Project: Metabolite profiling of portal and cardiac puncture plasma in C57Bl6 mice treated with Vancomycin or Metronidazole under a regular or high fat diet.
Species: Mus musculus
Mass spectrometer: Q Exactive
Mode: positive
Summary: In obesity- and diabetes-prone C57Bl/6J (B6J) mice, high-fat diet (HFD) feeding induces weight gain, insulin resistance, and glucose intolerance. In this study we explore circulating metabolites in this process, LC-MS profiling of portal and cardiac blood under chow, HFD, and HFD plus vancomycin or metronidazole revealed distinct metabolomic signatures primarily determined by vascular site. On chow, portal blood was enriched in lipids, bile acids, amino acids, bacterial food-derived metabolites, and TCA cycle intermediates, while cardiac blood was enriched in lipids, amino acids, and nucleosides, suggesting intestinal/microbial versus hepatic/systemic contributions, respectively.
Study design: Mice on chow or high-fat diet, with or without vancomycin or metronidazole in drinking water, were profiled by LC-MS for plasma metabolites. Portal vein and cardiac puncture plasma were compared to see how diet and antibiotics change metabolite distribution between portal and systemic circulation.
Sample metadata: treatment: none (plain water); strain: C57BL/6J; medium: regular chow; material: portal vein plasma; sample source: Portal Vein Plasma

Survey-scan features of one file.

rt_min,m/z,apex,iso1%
1.90,101.023,2.4e5,-
1.91,118.064,1.4e6,-
1.91,232.153,1.4e6,-
1.91,346.166,1.3e6,18
1.91,209.077,1.3e6,-
1.91,105.069,1.1e6,-
1.91,631.271,8.4e5,43
1.91,313.160,7.3e5,-
1.91,133.064,6.6e5,-
1.91,393.163,4.4e5,-
1.91,448.230,3.9e5,-
1.91,371.121,3.3e5,-
1.91,422.287,3.2e5,-
1.91,139.111,2.7e5,-
1.91,285.121,2.6e5,-
1.91,408.308,2.5e5,-
1.91,160.126,2.4e5,-
1.91,258.168,9.3e5,-
1.91,125.059,7.4e5,-
1.91,127.111,6.3e5,-
1.91,431.203,4.5e5,-
1.91,109.064,4.1e5,-
1.91,172.132,3.8e5,-
1.91,224.036,3.4e5,-
1.91,627.239,3.4e5,-
1.91,464.214,2.8e5,-
1.91,85.027,2.6e5,-
1.92,255.111,2.7e6,-
1.92,414.171,1.2e6,15
1.92,432.181,9.1e5,-
1.92,708.445,6.9e5,-
1.92,191.106,6.5e5,-
1.92,210.111,6.2e5,-
1.92,647.152,5.8e5,-
1.92,149.095,5.8e5,-
1.92,422.381,5.3e5,-
1.92,207.100,4.2e5,-
1.92,200.091,2.8e5,-
1.92,640.502,2.3e5,-
1.92,177.090,2.7e6,12
1.92,336.323,1.0e6,-
1.92,394.350,9.2e5,27
1.92,408.365,7.8e5,-
1.92,166.085,6.3e5,-
1.92,731.522,5.8e5,-
1.92,127.075,4.7e5,-
1.92,645.286,4.7e5,-
1.92,583.250,4.3e5,-
1.92,345.142,3.7e5,-
1.92,152.070,3.5e5,-
1.92,97.064,3.3e5,-
1.92,95.048,2.8e5,-
1.92,482.226,2.8e5,-
1.92,377.323,2.8e5,-
1.92,344.150,2.2e5,-
1.93,277.162,2.9e6,13
1.93,615.427,2.2e6,35
1.93,480.275,1.7e6,21
1.93,294.189,1.3e6,-
1.93,234.132,1.2e6,-
1.93,386.140,8.2e5,31
1.93,253.118,7.2e5,-
1.93,263.147,7.1e5,-
1.93,219.121,6.4e5,-
1.93,438.376,6.2e5,-
1.93,208.059,5.7e5,-
1.93,247.189,5.2e5,-
1.93,605.314,4.8e5,-
1.93,175.147,4.7e5,-
1.93,233.173,4.3e5,-
1.93,347.157,3.9e5,-
1.93,613.260,3.8e5,-
1.93,241.178,3.8e5,-
1.93,303.178,3.5e5,-
1.93,299.145,3.4e5,-
1.93,215.163,3.4e5,-
1.93,346.145,3.1e5,-
1.93,112.075,3.0e5,-
1.93,306.188,2.7e5,-
1.93,229.178,2.6e5,-
1.93,179.142,2.5e5,-
1.93,344.093,2.4e5,-
1.93,511.346,2.3e5,-
1.93,738.527,2.2e5,-
1.93,331.126,2.1e5,-
1.93,301.116,2.6e6,17
1.93,244.189,2.2e6,16
1.93,410.323,1.8e6,19
1.93,226.179,1.8e6,15
1.93,389.151,1.6e6,21
1.93,498.285,1.4e6,29
1.93,380.334,1.3e6,21
1.93,211.168,1.1e6,-
1.93,256.225,1.1e6,-
1.93,289.162,1.1e6,21
1.93,220.117,1.1e6,-
1.93,668.453,9.8e5,-
1.93,193.158,8.6e5,-
1.93,280.173,7.8e5,-
1.93,203.090,7.8e5,-
1.93,700.566,6.6e5,31
1.93,139.074,6.0e5,-
1.93,370.059,5.7e5,-
1.93,452.391,5.6e5,-
1.93,755.553,5.6e5,40
1.93,302.230,5.2e5,-
1.93,784.659,4.8e5,-
1.93,198.075,4.5e5,-
1.93,205.106,4.3e5,-
1.93,172.169,4.1e5,-
1.93,468.387,3.7e5,-
1.93,192.064,3.6e5,-
1.93,673.279,3.4e5,-
1.93,466.407,2.8e5,-
1.93,223.168,2.1e5,-
1.93,183.137,2.0e5,-
1.94,353.245,2.7e6,28
1.94,357.276,2.2e6,29
1.94,333.142,2.0e6,21
1.94,76.272,1.7e6,-
1.94,371.255,1.5e6,24
1.94,361.137,1.1e6,-
1.94,342.064,9.6e5,-
1.94,76.271,9.1e5,-
1.94,559.170,5.3e5,-
1.94,76.384,5.3e5,-
1.94,405.261,4.9e5,-
1.94,212.163,3.6e5,-
1.94,363.308,3.2e5,-
1.94,482.402,3.1e5,-
1.94,150.090,3.0e5,-
1.94,209.152,2.9e5,-
1.94,375.287,2.8e5,-
1.94,685.123,2.8e5,-
1.94,734.571,2.7e5,-
1.94,417.182,2.6e5,-
1.94,496.417,2.6e5,-
1.94,531.307,2.6e5,-
1.94,249.131,2.5e5,-
1.94,471.344,2.5e5,-
1.94,709.448,2.4e5,-
1.94,76.382,2.4e5,-
1.94,279.091,2.2e5,-
1.94,496.205,2.0e5,-
1.94,167.019,1.9e5,-
1.94,229.132,1.8e5,-
1.94,458.345,1.8e5,-
1.94,462.264,1.8e5,-
1.94,181.025,1.3e6,-
1.94,198.051,1.0e6,-
1.94,287.194,4.7e5,-
1.94,429.258,3.9e5,-
1.94,431.274,2.8e5,-
1.94,242.173,2.4e5,-
1.94,133.100,2.3e5,-
1.94,182.080,2.2e5,-
1.94,397.380,2.1e5,-
1.94,254.210,1.9e5,-
1.94,391.281,2.5e6,30
1.94,355.260,2.0e6,28
1.94,246.058,1.0e6,-
1.94,242.210,9.2e5,-
1.94,288.215,6.1e5,-
1.94,167.106,5.3e5,-
1.94,197.152,4.1e5,-
1.94,216.158,3.9e5,-
1.94,232.042,3.8e5,-
1.94,256.189,3.2e5,-
1.94,115.075,2.9e5,-
1.94,244.225,2.8e5,-
1.94,132.101,2.7e5,-
1.94,161.131,2.0e5,-
1.95,71.085,6.5e5,-
1.95,216.194,4.0e5,-
1.95,347.219,3.8e5,-
1.95,190.143,2.7e5,-
1.95,412.302,2.3e5,-
1.95,200.163,2.3e5,-
1.95,219.157,2.2e5,-
1.95,279.230,2.0e5,-
1.95,163.132,1.1e6,-
1.95,173.116,7.1e5,-
1.95,304.297,5.3e5,-
1.95,258.058,4.4e5,-
1.95,131.533,3.8e5,-
1.95,332.328,3.7e5,-
1.95,105.090,3.6e5,-
1.95,224.184,3.2e5,-
1.95,274.199,2.9e5,-
1.95,496.270,2.9e5,-
1.95,198.148,2.2e5,-
1.95,111.019,2.2e5,-
1.95,130.158,2.2e5,-
1.96,682.121,1.1e6,-
1.96,683.127,8.8e5,-
1.96,269.184,4.0e5,-
1.96,261.131,3.1e5,-
1.96,131.106,2.8e5,-
1.96,648.156,2.2e5,-
1.96,140.999,4.6e5,-
1.97,684.119,3.8e5,-
1.97,646.144,2.9e5,-
1.97,130.049,2.7e5,-
1.97,133.085,2.2e5,-
1.97,73.064,2.0e5,-
1.97,207.158,2.0e6,13
1.98,87.080,4.1e5,-
1.98,170.116,2.2e5,-
1.98,244.062,9.6e5,-
1.98,83.060,9.0e5,-
1.98,182.018,3.7e5,-
1.98,274.076,2.1e6,8
1.98,232.068,5.9e5,-
1.98,286.210,5.6e5,21
1.98,145.060,3.9e5,-
1.98,262.178,3.3e5,23
1.98,206.065,3.2e5,-
1.98,189.063,2.8e5,-
1.98,250.054,2.2e5,-
1.99,283.173,4.0e5,-
1.99,344.225,3.0e5,-
1.99,463.853,1.9e5,-
2.00,140.106,3.4e5,-
2.00,240.150,1.9e5,-
2.01,444.053,8.2e5,-
2.01,336.050,6.9e5,-
2.01,709.066,6.1e5,-
2.01,342.042,4.6e5,-
2.01,177.042,4.5e5,-
2.01,497.057,4.4e5,-
2.01,501.051,4.0e5,-
2.01,179.039,3.8e5,-
2.01,287.042,3.0e5,-
2.01,450.045,3.0e5,-
2.01,442.057,3.0e5,-
2.01,370.352,2.5e5,-
2.01,713.060,1.5e6,10
2.01,711.063,1.2e6,13
2.01,174.050,7.6e5,-
2.01,300.199,6.0e5,-
2.01,448.048,5.1e5,-
2.01,285.045,4.6e5,-
2.01,393.048,2.9e5,-
2.01,719.051,2.7e5,-
2.01,276.128,2.6e5,-
2.02,446.051,8.7e5,-
2.02,499.054,6.0e5,-
2.02,79.021,4.6e5,-
2.02,391.050,3.3e5,-
2.02,338.047,1.3e6,-
2.02,340.044,1.0e6,-
2.02,717.054,7.2e5,-
2.02,283.048,2.8e5,-
2.03,223.987,2.6e5,-
2.04,461.270,1.8e5,-
2.04,102.127,6.1e5,7
2.04,318.225,5.1e5,-
2.05,256.174,5.0e5,-
2.05,460.266,5.6e5,-
2.06,232.153,1.5e6,-
2.06,167.153,2.1e5,-
2.06,369.349,7.9e5,-
2.07,130.060,5.3e5,-
2.07,233.156,1.8e5,-
2.07,85.039,2.4e5,-
2.07,387.085,2.2e5,-
2.08,171.185,1.9e5,-
2.08,184.985,2.2e5,-
2.13,86.096,3.1e5,-
2.15,250.986,3.4e5,-
2.15,208.059,2.5e5,-
2.23,402.085,2.7e5,-
2.23,146.979,2.4e5,-
2.23,225.998,5.1e5,-
2.25,189.075,3.6e5,-
2.26,296.183,3.3e5,19
2.26,206.101,2.9e5,-
2.27,371.121,4.7e5,-
2.27,112.075,3.2e5,-
2.27,333.188,5.3e5,-
2.27,389.151,2.3e5,-
2.28,372.125,1.4e6,18
2.30,313.160,1.9e5,-
2.30,195.075,6.9e5,12
2.30,291.178,5.3e5,16
2.30,120.044,4.0e5,-
2.30,144.981,4.0e5,-
2.30,380.334,3.3e5,20
2.31,256.225,1.3e6,20
2.31,315.131,1.2e6,20
2.31,255.157,8.2e5,15
2.31,268.152,7.1e5,-
2.31,266.137,5.5e5,18
2.31,137.095,4.2e5,-
2.31,261.131,4.2e5,-
2.31,205.106,4.2e5,-
2.31,248.147,4.0e5,-
2.31,150.090,3.3e5,-
2.31,195.101,3.1e5,-
2.31,489.206,2.8e5,17
2.31,172.169,2.6e5,-
2.31,121.031,2.4e5,-
2.31,253.141,2.3e5,-
2.31,386.140,4.0e5,23
2.31,410.323,3.6e5,27
2.31,190.143,3.4e5,-
2.31,95.085,2.9e5,-
2.31,254.209,2.7e5,-
2.31,611.244,2.5e5,43
2.31,240.194,2.2e5,-
2.32,211.168,2.2e6,11
2.32,193.158,1.8e6,16
2.32,273.251,1.7e6,20
2.32,173.116,1.6e6,9
2.32,155.106,1.2e6,10
2.32,175.147,8.7e5,17
2.32,357.276,5.7e5,28
2.32,185.029,4.2e5,-
2.32,250.176,4.0e5,-
2.32,258.204,2.9e5,-
2.32,391.147,2.6e5,-
2.32,232.189,2.6e5,-
2.32,109.101,2.4e5,-
2.32,496.205,2.2e5,37
2.32,540.231,2.2e5,36
2.32,363.217,1.1e6,18
2.32,197.152,7.1e5,12
2.32,166.085,6.1e5,-
2.32,179.142,5.6e5,14
2.32,208.059,5.1e5,-
2.32,438.376,4.7e5,30
2.32,452.391,4.6e5,27
2.32,259.236,4.4e5,-
2.32,87.080,4.3e5,-
2.32,559.170,4.2e5,32
2.32,161.131,3.0e5,-
2.32,645.286,2.7e5,40
2.32,345.142,2.0e5,-
2.32,375.152,1.9e5,-
2.32,377.167,1.8e5,-
2.32,153.090,1.2e6,13
2.32,224.184,6.6e5,15
2.32,131.106,4.8e5,-
2.32,217.161,4.5e5,-
2.32,105.090,3.7e5,-
2.32,346.145,2.6e5,-
2.32,191.126,1.9e5,-
2.33,246.057,6.4e5,14
2.33,145.060,4.2e5,-
2.33,73.064,3.1e5,-
2.33,289.246,3.0e5,-
2.33,466.407,2.3e5,-
2.33,200.163,6.1e5,19
2.33,113.034,2.5e5,-
2.34,615.427,2.6e6,34
2.34,232.068,1.1e6,-
2.34,230.173,6.7e5,16
2.34,200.042,2.0e5,-
2.34,263.147,1.8e5,-
2.34,253.052,1.6e6,8
2.34,141.090,6.0e5,12
2.34,212.163,5.7e5,-
2.34,370.059,4.6e5,-
2.34,279.091,4.0e5,19
2.34,189.063,3.9e5,-
2.35,139.075,6.7e5,-
2.35,424.360,5.0e5,29
2.35,182.018,3.8e5,-
2.35,186.148,3.5e5,-
2.35,159.101,3.4e5,-
2.35,74.096,9.5e5,-
2.35,249.031,3.7e5,-
2.35,244.225,3.2e5,-
2.35,325.037,1.8e5,-
2.36,342.064,1.4e6,-
2.36,276.128,3.4e5,-
2.36,210.111,1.9e5,-
2.36,149.026,9.3e5,-
2.37,74.096,8.0e5,-
2.37,216.158,6.3e5,-
2.37,191.106,4.3e5,16
2.37,102.091,4.0e5,-
2.37,198.148,3.9e5,18
2.37,242.173,3.4e5,-
2.37,212.090,3.3e5,-
2.37,242.210,8.5e5,-
2.37,452.334,4.5e5,27
2.37,426.308,2.9e5,-
2.38,128.045,6.9e5,-
2.39,353.245,2.8e6,26
2.39,389.266,2.7e6,24
2.39,407.276,1.9e6,28
2.39,371.255,1.2e6,26
2.39,203.076,1.2e6,-
2.39,361.137,1.2e6,19
2.39,302.230,5.0e5,20
2.39,429.258,3.7e5,32
2.39,335.234,3.4e5,-
2.39,174.050,1.4e6,6
2.40,171.050,3.5e5,-
